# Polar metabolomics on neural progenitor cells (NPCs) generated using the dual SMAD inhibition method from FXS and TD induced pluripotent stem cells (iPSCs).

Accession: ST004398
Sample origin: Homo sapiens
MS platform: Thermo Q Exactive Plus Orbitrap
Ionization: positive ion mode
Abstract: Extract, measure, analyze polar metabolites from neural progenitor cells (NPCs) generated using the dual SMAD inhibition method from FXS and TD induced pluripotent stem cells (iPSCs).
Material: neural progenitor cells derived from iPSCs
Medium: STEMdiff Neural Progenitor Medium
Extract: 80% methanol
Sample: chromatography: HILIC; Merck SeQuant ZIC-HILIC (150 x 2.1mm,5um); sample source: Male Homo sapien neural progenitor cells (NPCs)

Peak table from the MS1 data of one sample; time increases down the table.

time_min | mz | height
7.63 | 179.040 | 5.5e5
7.63 | 448.050 | 5.0e5
7.63 | 707.075 | 2.0e5
7.63 | 181.037 | 1.9e5
7.63 | 234.097 | 1.3e5
7.63 | 660.063 | 1.0e5
7.63 | 474.104 | 8.4e4
7.63 | 662.060 | 6.4e4
7.63 | 452.044 | 6.1e4
7.63 | 230.113 | 5.9e4
7.65 | 177.043 | 5.6e5
7.65 | 285.047 | 5.6e5
7.65 | 501.054 | 4.5e5
7.65 | 497.059 | 4.5e5
7.65 | 391.053 | 4.1e5
7.65 | 287.044 | 4.1e5
7.65 | 393.050 | 3.8e5
7.65 | 283.050 | 3.7e5
7.65 | 719.057 | 3.6e5
7.65 | 142.050 | 3.3e5
7.65 | 442.059 | 3.0e5
7.65 | 503.050 | 2.2e5
7.65 | 395.047 | 2.2e5
7.65 | 450.047 | 2.1e5
7.65 | 389.056 | 1.9e5
7.65 | 401.158 | 1.7e5
7.65 | 495.062 | 1.5e5
7.65 | 289.041 | 1.5e5
7.65 | 605.063 | 1.2e5
7.65 | 552.059 | 1.1e5
7.65 | 721.054 | 1.1e5
7.65 | 79.229 | 7.9e4
7.65 | 505.048 | 7.8e4
7.65 | 200.007 | 7.4e4
7.65 | 79.451 | 6.7e4
7.65 | 397.044 | 6.6e4
7.65 | 79.007 | 6.4e4
7.65 | 603.065 | 6.1e4
7.65 | 140.107 | 4.6e4
7.68 | 342.044 | 4.5e5
7.68 | 156.984 | 2.2e5
7.68 | 223.081 | 1.4e5
7.68 | 344.041 | 1.2e5
7.68 | 346.124 | 1.1e5
7.68 | 658.065 | 9.1e4
7.68 | 607.059 | 8.9e4
7.68 | 360.140 | 7.5e4
7.68 | 347.953 | 6.4e4
7.68 | 609.057 | 6.1e4
7.68 | 179.068 | 5.3e4
7.70 | 85.029 | 2.9e5
7.70 | 196.007 | 1.2e5
7.70 | 124.039 | 1.2e5
7.70 | 212.106 | 9.5e4
7.70 | 152.983 | 9.0e4
7.70 | 295.095 | 8.8e4
7.70 | 187.060 | 7.6e4
7.70 | 154.980 | 7.4e4
7.70 | 458.025 | 6.0e4
7.70 | 347.094 | 5.5e4
7.70 | 123.081 | 5.2e4
7.70 | 201.160 | 4.8e4
7.73 | 292.102 | 5.6e5
7.73 | 180.086 | 5.4e5
7.73 | 380.112 | 4.9e5
7.73 | 380.048 | 4.6e5
7.73 | 386.146 | 3.9e5
7.73 | 174.040 | 3.9e5
7.73 | 97.029 | 3.5e5
7.73 | 384.089 | 2.7e5
7.73 | 191.103 | 2.4e5
7.73 | 198.010 | 2.2e5
7.73 | 148.060 | 2.1e5
7.73 | 190.034 | 1.9e5
7.73 | 194.010 | 1.8e5
7.73 | 127.039 | 1.4e5
7.73 | 366.132 | 1.4e5
7.73 | 210.061 | 1.4e5
7.73 | 309.094 | 1.1e5
7.73 | 398.058 | 9.2e4
7.73 | 186.076 | 8.5e4
7.73 | 146.045 | 8.4e4
7.73 | 170.117 | 7.4e4
7.73 | 214.942 | 6.0e4
7.75 | 162.076 | 5.2e5
7.75 | 133.073 | 4.2e5
7.75 | 330.102 | 3.7e5
7.75 | 250.086 | 3.1e5
7.75 | 148.097 | 2.1e5
7.75 | 241.154 | 1.9e5
7.75 | 126.055 | 1.8e5
7.75 | 330.139 | 1.5e5
7.75 | 157.133 | 1.4e5
7.75 | 212.084 | 1.3e5
7.75 | 260.171 | 1.1e5
7.75 | 141.006 | 9.8e4
7.77 | 332.095 | 3.2e5
7.77 | 306.030 | 2.7e5
7.77 | 349.117 | 2.6e5
7.77 | 401.214 | 2.2e5
